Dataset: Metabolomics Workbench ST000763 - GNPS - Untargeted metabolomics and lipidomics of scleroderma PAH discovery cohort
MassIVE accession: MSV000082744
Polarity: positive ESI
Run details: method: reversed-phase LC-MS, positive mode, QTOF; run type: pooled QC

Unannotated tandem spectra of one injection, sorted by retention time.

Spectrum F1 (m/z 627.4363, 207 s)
strong (>30%): 627.4449
medium (5-30%): 237.1190 413.2674 567.3611
weak (<5%): 59.0636 505.1641 567.1854 567.3862 567.4141 574.4862

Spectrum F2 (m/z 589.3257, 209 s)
strong (>30%): 589.3270
medium (5-30%): 59.0631
weak (<5%): 281.2483 282.2498 413.2685 571.4680 572.4415 572.5036

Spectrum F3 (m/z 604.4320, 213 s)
strong (>30%): 604.4332
medium (5-30%): 184.0724 214.1553 413.2678 586.4869
weak (<5%): 544.2981 586.4276 587.3333 587.4354 602.5722

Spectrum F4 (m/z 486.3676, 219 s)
strong (>30%): 88.1137 469.3129
medium (5-30%): 295.2015 399.2582 426.2535 451.4193
weak (<5%): 59.0625 100.1141 102.1259 413.2556

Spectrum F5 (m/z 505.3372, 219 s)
strong (>30%): 505.3399
medium (5-30%): 59.0633
weak (<5%): 111.0929 115.0903 149.0241 150.0266 280.9680 391.2974 487.4202 488.2955

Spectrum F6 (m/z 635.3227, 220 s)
strong (>30%): 635.3265
medium (5-30%): 467.1378 523.2033 579.2619
weak (<5%): 163.1115 219.1732 271.2073 279.1139 335.1753 361.0974

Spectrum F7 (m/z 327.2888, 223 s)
strong (>30%): 98.9849 174.9922 251.0011 309.2801 327.2890
medium (5-30%): 88.1137 152.0629 215.0256 239.2385 251.0464

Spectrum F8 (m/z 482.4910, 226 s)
strong (>30%): 88.1130 283.1752 465.3864 482.4913
medium (5-30%): 133.0834 328.2913 429.4063 447.3940 447.4188 465.4312

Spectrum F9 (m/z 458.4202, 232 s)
strong (>30%): 88.1130 398.2975 458.4219
weak (<5%): 88.0773 173.0412 207.0986 304.2304 381.3013 416.2900 423.3763

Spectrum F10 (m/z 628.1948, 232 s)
strong (>30%): 355.0702 371.1011 628.1936
medium (5-30%): 223.0630 266.9995 281.0504 341.0178 429.0880 445.1195 593.1565

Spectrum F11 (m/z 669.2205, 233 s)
strong (>30%): 669.2189
medium (5-30%): 59.0632 616.1578
weak (<5%): 279.0969 542.4649 609.3406 609.3754 637.4584 652.3831 652.5273

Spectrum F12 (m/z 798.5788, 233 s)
strong (>30%): 391.2842 780.5531
medium (5-30%): 149.0228 167.0325 184.0726 279.1588
weak (<5%): 113.1323 261.1477 408.3108

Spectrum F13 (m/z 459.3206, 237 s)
strong (>30%): 69.0472 88.1130 399.2895 459.3215
medium (5-30%): 89.1163 391.2965 399.3053 423.2199 442.2606 442.3629

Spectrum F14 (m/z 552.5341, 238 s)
strong (>30%): 552.5308
medium (5-30%): 88.1133 499.4521 517.4642 535.4560 535.4829
weak (<5%): 319.2537 516.4440 517.4297 534.4446

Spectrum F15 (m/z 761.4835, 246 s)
strong (>30%): 219.1745 761.4848
medium (5-30%): 744.4535
weak (<5%): 179.1065 688.3958

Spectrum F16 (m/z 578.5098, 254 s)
strong (>30%): 561.4835 578.5132
medium (5-30%): 525.4703 543.4768
weak (<5%): 279.2305 280.2361 281.2380 307.2622

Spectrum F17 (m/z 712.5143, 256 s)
strong (>30%): 712.5125
medium (5-30%): 88.1121 627.4266 639.3213 670.4852 695.3820
weak (<5%): 583.2578 653.3212 695.3567 695.4104

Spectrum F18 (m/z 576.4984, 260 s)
strong (>30%): 279.2316 559.4711 576.4949
medium (5-30%): 523.4485 541.4567
weak (<5%): 137.1320 375.3260 447.3465 489.3922 541.4822

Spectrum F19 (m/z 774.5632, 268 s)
strong (>30%): 756.5519 774.5582
medium (5-30%): 184.0727

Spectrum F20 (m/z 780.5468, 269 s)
strong (>30%): 780.5507
medium (5-30%): 184.0720 621.4814 636.4293 695.5117 762.5057
weak (<5%): 512.4417 636.4564 695.4760 762.5904

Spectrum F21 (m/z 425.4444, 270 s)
strong (>30%): 88.1123 425.4458
medium (5-30%): 88.0791 102.1294 239.1521 240.1497 408.3394
weak (<5%): 123.1192 255.1417

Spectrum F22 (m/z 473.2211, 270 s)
strong (>30%): 417.1592 473.2224
medium (5-30%): 147.0202 305.0332 361.0962
weak (<5%): 147.1168 165.0305 210.9917 229.0020 413.2683

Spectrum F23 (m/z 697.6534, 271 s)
strong (>30%): 360.3040 360.3406 582.5389 612.4420 637.3276 697.6542
medium (5-30%): 184.0655 360.3179 638.1509 695.3000

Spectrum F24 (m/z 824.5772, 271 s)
strong (>30%): 806.5662 824.5754
medium (5-30%): 184.0727

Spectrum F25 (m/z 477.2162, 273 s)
strong (>30%): 279.1151 335.1775 361.0972 417.1589
medium (5-30%): 215.1426 223.0511 243.1738 271.2054 305.0339 477.2147

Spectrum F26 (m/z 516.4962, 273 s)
strong (>30%): 88.1131 516.4995
medium (5-30%): 100.1156 102.1295 126.1128 414.2532 414.2718 481.4310
weak (<5%): 88.0754 499.3915

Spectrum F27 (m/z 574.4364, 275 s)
strong (>30%): 557.3378 574.4333
medium (5-30%): 102.1279 437.4376 539.4584 557.4445 557.4874
weak (<5%): 271.2104 501.2625 539.3208

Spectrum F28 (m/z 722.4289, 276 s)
strong (>30%): 102.1287 621.3099 722.4269
weak (<5%): 60.0833 509.1833 565.2502

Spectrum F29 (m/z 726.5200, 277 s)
strong (>30%): 644.2966
medium (5-30%): 184.0730 621.3088 643.2991 685.2365
weak (<5%): 102.1288 103.1318 643.2770 685.2858

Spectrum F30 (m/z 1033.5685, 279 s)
strong (>30%): 413.2665 643.2889 1033.5692

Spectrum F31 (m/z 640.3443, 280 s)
strong (>30%): 567.2531 623.3144
medium (5-30%): 336.1803 455.1287 510.1883 511.1907 566.2518 622.3144 640.3403
weak (<5%): 454.1254

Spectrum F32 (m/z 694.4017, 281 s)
strong (>30%): 694.3996
medium (5-30%): 74.0976 579.5326 621.3090
weak (<5%): 184.0714 509.1857 565.2494 659.4511

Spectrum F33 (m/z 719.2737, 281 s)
strong (>30%): 184.0726 719.2784
medium (5-30%): 701.5587
weak (<5%): 99.0936 367.0989 463.3302 659.2523

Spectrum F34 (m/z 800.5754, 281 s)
strong (>30%): 782.5690 800.5779
medium (5-30%): 184.0732

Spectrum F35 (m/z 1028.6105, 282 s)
strong (>30%): 621.3098 638.3351
medium (5-30%): 565.2484 1028.6183
weak (<5%): 391.2832 509.1833

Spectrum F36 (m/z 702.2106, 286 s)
strong (>30%): 184.0728 355.0710 371.1016 429.0897 445.1202 702.2137
medium (5-30%): 281.0505 341.0189 644.2942 667.1740

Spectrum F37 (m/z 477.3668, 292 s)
strong (>30%): 477.3731
medium (5-30%): 59.0632 335.1792 361.0973 417.1601 445.3656
weak (<5%): 271.2094 279.1160 460.2885 475.8580

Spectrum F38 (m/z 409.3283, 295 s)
strong (>30%): 149.0233 150.0260 392.2896
medium (5-30%): 113.1343 167.0353 168.0394 262.1496 279.1597 280.1640 409.3256

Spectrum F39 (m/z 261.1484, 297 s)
strong (>30%): 98.9758 99.9812
medium (5-30%): 88.1169 140.0038 141.0040 158.9968 159.0023 159.0376 160.0393 201.0321

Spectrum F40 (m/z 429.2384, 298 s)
strong (>30%): 165.0915 429.2399
weak (<5%): 83.0824 88.1133 102.1286 163.0765 205.1242 344.3427 412.3858

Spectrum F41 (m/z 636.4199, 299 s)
strong (>30%): 619.2934
medium (5-30%): 88.1120 563.2266 636.4184
weak (<5%): 184.0731 257.1926 281.0944 477.1581 576.3160 601.5251

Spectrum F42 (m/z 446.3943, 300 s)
strong (>30%): 165.0912 428.3904 429.3729
medium (5-30%): 139.0730 140.0789 290.2856 290.2965 307.3018 308.3080 418.3806

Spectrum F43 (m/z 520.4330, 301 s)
strong (>30%): 88.1132 520.4379
medium (5-30%): 102.1298 185.1499 363.1619 391.1961 503.3224
weak (<5%): 129.0970 133.0919 271.2819

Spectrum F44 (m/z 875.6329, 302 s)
strong (>30%): 413.2675
medium (5-30%): 485.3674 692.5368 697.5201 815.4437 815.4785 858.4948
weak (<5%): 576.4986 602.5315 816.5168

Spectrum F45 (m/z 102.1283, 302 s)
strong (>30%): 60.0473 60.0841 102.1294
weak (<5%): 57.0739 58.0680 74.0994

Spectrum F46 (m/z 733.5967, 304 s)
strong (>30%): 675.5445 733.5913
medium (5-30%): 184.0729
weak (<5%): 282.2780

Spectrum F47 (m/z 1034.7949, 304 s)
strong (>30%): 697.5242 1034.7921
medium (5-30%): 413.2646 414.2710 515.4630 638.4502 643.2800 644.2900 698.5322 965.3314

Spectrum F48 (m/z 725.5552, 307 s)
strong (>30%): 725.5522
medium (5-30%): 184.0730 666.4730
weak (<5%): 335.1250 413.2661 540.4747 541.4732 542.4802 665.4628 723.5408

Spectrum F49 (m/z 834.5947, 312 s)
strong (>30%): 834.5900
medium (5-30%): 184.0737 492.4806 816.5839
weak (<5%): 236.2377 427.3761 510.4874 723.5468 775.4987 776.5181

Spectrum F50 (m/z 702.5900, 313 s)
strong (>30%): 184.0724 185.0756
medium (5-30%): 125.0000 684.5502
weak (<5%): 86.0975 700.3194

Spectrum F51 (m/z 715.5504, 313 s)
strong (>30%): 648.4894 664.4650 707.5684 715.5572
medium (5-30%): 524.4982 540.4672 708.5565 708.5836
weak (<5%): 324.3315 616.1857

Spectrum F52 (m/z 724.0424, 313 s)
strong (>30%): 540.4731 541.4791 664.4658 665.4703
medium (5-30%): 724.0410
weak (<5%): 146.9818

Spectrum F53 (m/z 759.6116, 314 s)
strong (>30%): 701.5587
medium (5-30%): 184.0731 759.6053

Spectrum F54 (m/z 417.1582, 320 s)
strong (>30%): 417.1613
medium (5-30%): 147.1197 215.1404 229.0058 271.2047 279.1117 335.1784 361.1029 400.3521
weak (<5%): 223.0525

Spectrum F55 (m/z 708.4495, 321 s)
strong (>30%): 88.1132 621.3514
medium (5-30%): 184.0742 488.4922 525.5073 621.3207 649.4852 691.3507
weak (<5%): 259.2071 506.4832

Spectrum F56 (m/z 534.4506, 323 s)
strong (>30%): 88.1139 534.4518
medium (5-30%): 397.0515 439.1280 517.3369 517.4252 517.4830
weak (<5%): 88.0736 397.0277 419.2318

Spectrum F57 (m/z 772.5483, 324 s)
strong (>30%): 772.5478
medium (5-30%): 184.0723 712.5446
weak (<5%): 529.4742 653.4631 689.5526 711.5385 754.5503

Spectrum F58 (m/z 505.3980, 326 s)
strong (>30%): 59.0630 505.3957
medium (5-30%): 392.2726 470.3686 487.4360

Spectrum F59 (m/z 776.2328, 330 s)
strong (>30%): 355.0695 371.1010 776.2306
medium (5-30%): 281.0495 429.0871 445.1200 503.1076 593.4512 717.4432 741.1945

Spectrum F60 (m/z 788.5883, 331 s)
strong (>30%): 730.5385 788.5911
medium (5-30%): 184.0727 599.5032

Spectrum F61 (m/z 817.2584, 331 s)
strong (>30%): 219.1740 730.5361 817.2540
medium (5-30%): 179.1060 184.0731 470.2294 688.3975 744.4590 800.5246
weak (<5%): 758.4479

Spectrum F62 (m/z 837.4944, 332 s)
strong (>30%): 752.5195 837.4956
medium (5-30%): 569.4545 693.4436
weak (<5%): 165.0910 184.0714 777.4837 793.5220 819.6109

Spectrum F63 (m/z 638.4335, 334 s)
strong (>30%): 621.3088 638.4312
medium (5-30%): 88.1137 509.1837 565.2500
weak (<5%): 223.0494 271.2058 279.1135 335.1761 453.1211

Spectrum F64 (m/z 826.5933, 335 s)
strong (>30%): 808.5848
medium (5-30%): 184.0732 643.4713 767.4625
weak (<5%): 768.5590

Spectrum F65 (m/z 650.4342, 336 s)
strong (>30%): 650.4358
medium (5-30%): 100.1129 563.4023 615.4925
weak (<5%): 155.1053 184.0717 259.2060 307.2528 533.5063 597.4914

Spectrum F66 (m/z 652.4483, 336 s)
strong (>30%): 652.4464
medium (5-30%): 102.1283
weak (<5%): 101.1063 581.5736 592.3156 617.5070 617.5187 617.5872 635.3663 635.3896

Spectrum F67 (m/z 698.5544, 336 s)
strong (>30%): 262.2513 518.4973 680.5493 698.5610
medium (5-30%): 500.4774 536.4937 681.4444
weak (<5%): 250.2583 488.4946 681.4797

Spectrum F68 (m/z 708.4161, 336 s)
strong (>30%): 708.4127
medium (5-30%): 88.1123 184.0731
weak (<5%): 567.4919 593.5184 691.5094

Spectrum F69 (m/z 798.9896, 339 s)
strong (>30%): 184.0724 391.2849
medium (5-30%): 149.0236 167.0384 279.1639 392.2868 615.4945 780.5388
weak (<5%): 261.1539

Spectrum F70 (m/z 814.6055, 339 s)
strong (>30%): 756.5534
medium (5-30%): 184.0742 631.4709 755.4609 814.6012

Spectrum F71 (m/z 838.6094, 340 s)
strong (>30%): 780.5516
medium (5-30%): 184.0730 838.6079

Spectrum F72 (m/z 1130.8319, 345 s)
strong (>30%): 703.5756 725.5568 726.5591
medium (5-30%): 184.0717 704.5715 756.5461 778.5352 780.5529 806.5714 1130.8479

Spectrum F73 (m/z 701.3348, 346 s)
strong (>30%): 184.0713
medium (5-30%): 549.4057 550.4026 684.4873

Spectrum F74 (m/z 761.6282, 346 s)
strong (>30%): 703.5740
medium (5-30%): 184.0728 761.6256

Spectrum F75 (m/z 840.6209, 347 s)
strong (>30%): 782.5677
medium (5-30%): 184.0729 840.6202

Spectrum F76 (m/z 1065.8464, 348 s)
strong (>30%): 703.5778 725.5564
medium (5-30%): 184.0737 542.4874 666.4794 704.5773 726.5629 1065.8508
weak (<5%): 782.5727

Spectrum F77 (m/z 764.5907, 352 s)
strong (>30%): 706.5379
medium (5-30%): 184.0733 623.5023 756.5557
weak (<5%): 725.5573

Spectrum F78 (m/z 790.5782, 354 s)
strong (>30%): 369.3516 732.5526 790.5692
medium (5-30%): 184.0729 404.3879 751.5645 752.5748
weak (<5%): 607.4720 649.5110 692.4988

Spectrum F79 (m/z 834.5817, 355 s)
strong (>30%): 834.5892
medium (5-30%): 184.0734 689.4978
weak (<5%): 185.0759 688.4905 733.5558 734.4983 775.5264 776.5808 788.5821

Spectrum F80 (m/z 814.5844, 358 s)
strong (>30%): 184.0732 673.5129 756.5527
medium (5-30%): 631.5175 729.4717 754.5380 755.5035 796.5962 806.5681
weak (<5%): 627.5370

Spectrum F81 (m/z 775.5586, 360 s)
strong (>30%): 775.5531
medium (5-30%): 184.0689 616.1664 717.5871 757.5784
weak (<5%): 184.0866 522.5248 551.3268 624.5153 758.5276

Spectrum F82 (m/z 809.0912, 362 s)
strong (>30%): 184.0734
medium (5-30%): 185.0765 186.0781
weak (<5%): 125.0002 806.5662 806.9966

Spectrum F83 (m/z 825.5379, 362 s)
strong (>30%): 825.5441
medium (5-30%): 478.3290 550.3260 806.5692 807.5746
weak (<5%): 184.0732 697.4218 767.5750 808.5868 809.5843

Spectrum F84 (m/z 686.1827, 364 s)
strong (>30%): 355.0690 371.1023 686.1854
medium (5-30%): 207.0339 223.0639 266.9984 281.0515 297.0836 341.0171 429.0897

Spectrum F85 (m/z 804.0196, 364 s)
strong (>30%): 621.4865 745.4799 782.5682 783.5704
medium (5-30%): 184.0733 599.5065 758.5678 784.5739
weak (<5%): 146.9811 185.0780

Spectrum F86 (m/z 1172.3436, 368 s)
strong (>30%): 758.5681 780.5491 782.5670 804.5474 1172.3401
medium (5-30%): 184.0729 745.4761 781.5500 783.5674 805.5538

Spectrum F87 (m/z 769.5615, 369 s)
strong (>30%): 758.5709
medium (5-30%): 184.0741 597.4878 721.4781 759.5737 760.5753 761.5775
weak (<5%): 502.3308 575.5009 762.5790

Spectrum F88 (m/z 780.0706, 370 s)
strong (>30%): 184.0741 597.4837 721.4752 758.5677 759.5719 760.5743
medium (5-30%): 185.0764 575.5030
weak (<5%): 146.9825

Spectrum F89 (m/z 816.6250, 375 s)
strong (>30%): 184.0735 758.5685 808.5852
medium (5-30%): 784.5848

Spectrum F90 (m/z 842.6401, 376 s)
strong (>30%): 784.5864
medium (5-30%): 184.0739 842.6345

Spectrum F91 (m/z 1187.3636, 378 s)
strong (>30%): 784.5845 806.5657 1187.3568
medium (5-30%): 184.0739 747.4974 785.5839 807.5686 808.5829
weak (<5%): 782.5684 809.5848

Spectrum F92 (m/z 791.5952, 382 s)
strong (>30%): 184.0733 650.5235
medium (5-30%): 649.5211 782.5701 784.5871
weak (<5%): 185.0766 758.5732

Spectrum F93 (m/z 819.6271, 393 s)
strong (>30%): 184.0735 761.5889
medium (5-30%): 185.0761 760.5840
weak (<5%): 810.6064 811.6042

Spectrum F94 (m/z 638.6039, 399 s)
strong (>30%): 621.3096 638.6080
medium (5-30%): 283.2654 311.2948 509.1843
weak (<5%): 223.0525 279.1217 335.1759 453.1206 565.2473

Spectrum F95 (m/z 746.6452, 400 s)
strong (>30%): 184.0737
medium (5-30%): 185.0768
weak (<5%): 125.0004 703.4597 728.6169

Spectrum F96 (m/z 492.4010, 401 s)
strong (>30%): 102.1296 363.1741 475.2964
medium (5-30%): 251.0468 307.1106 369.0092 419.2288 419.2543 475.3184
weak (<5%): 383.0250

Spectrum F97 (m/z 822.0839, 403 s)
strong (>30%): 184.0739 810.6025 811.6053
medium (5-30%): 185.0779 649.5156 650.5226 773.5093 774.5127 812.6157 822.0897

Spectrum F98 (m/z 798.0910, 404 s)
strong (>30%): 184.0732 786.5998 787.5984
medium (5-30%): 625.5143 626.5166 749.5055 750.5029 788.6053 798.0963
weak (<5%): 185.0743

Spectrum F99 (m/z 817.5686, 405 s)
strong (>30%): 817.5720
medium (5-30%): 184.0730 506.3608 761.5879
weak (<5%): 502.3289 526.3300 603.5438 627.5342 632.5633 675.4415

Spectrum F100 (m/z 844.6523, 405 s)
strong (>30%): 786.6005
medium (5-30%): 184.0730 844.6433
